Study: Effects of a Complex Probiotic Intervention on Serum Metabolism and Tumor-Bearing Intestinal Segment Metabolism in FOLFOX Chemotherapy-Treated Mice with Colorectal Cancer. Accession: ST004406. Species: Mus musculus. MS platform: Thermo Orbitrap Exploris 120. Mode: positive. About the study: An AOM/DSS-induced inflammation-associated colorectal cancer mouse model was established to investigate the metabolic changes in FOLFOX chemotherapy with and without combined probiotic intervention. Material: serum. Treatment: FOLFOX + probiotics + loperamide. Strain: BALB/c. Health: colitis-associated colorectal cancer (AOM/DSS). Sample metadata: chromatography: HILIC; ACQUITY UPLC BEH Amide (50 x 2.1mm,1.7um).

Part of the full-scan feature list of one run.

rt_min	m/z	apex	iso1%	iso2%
3.10	267.146	7.8e4	-	-
3.10	277.105	7.4e4	-	-
3.10	116.986	6.7e4	-	-
3.10	172.108	6.7e4	-	-
3.11	141.066	2.5e6	6	-
3.11	174.124	9.5e5	8	-
3.11	174.113	6.6e5	-	-
3.11	123.055	2.1e5	-	-
3.11	229.155	2.0e5	-	-
3.11	373.133	1.8e5	-	-
3.11	229.118	1.6e5	-	-
3.11	490.220	1.2e5	-	-
3.11	84.044	8.5e4	-	-
3.13	271.140	2.9e5	-	-
3.13	144.102	2.2e5	-	-
3.13	310.176	2.2e5	-	-
3.13	200.997	9.5e4	-	-
3.13	117.102	6.6e4	-	-
3.13	95.060	6.6e4	-	-
3.14	311.160	4.3e5	-	-
3.14	213.123	1.6e5	-	-
3.14	202.119	1.5e5	-	-
3.14	197.140	1.4e5	-	-
3.14	199.999	1.4e5	-	-
3.14	124.024	1.3e5	-	-
3.14	148.097	1.1e5	-	-
3.14	167.048	9.2e4	-	-
3.14	266.151	7.7e4	-	-
3.14	758.569	7.0e4	47	-
3.15	89.071	2.3e5	-	-
3.15	228.159	1.7e5	-	-
3.15	110.071	1.1e5	-	-
3.15	180.102	9.8e4	-	-
3.15	160.097	9.7e4	-	-
3.15	85.076	7.5e4	-	-
3.15	216.134	7.4e4	-	-
3.15	158.972	6.8e4	-	-
3.17	162.113	1.5e6	-	-
3.17	245.150	1.0e6	-	-
3.17	111.055	1.0e6	5	2
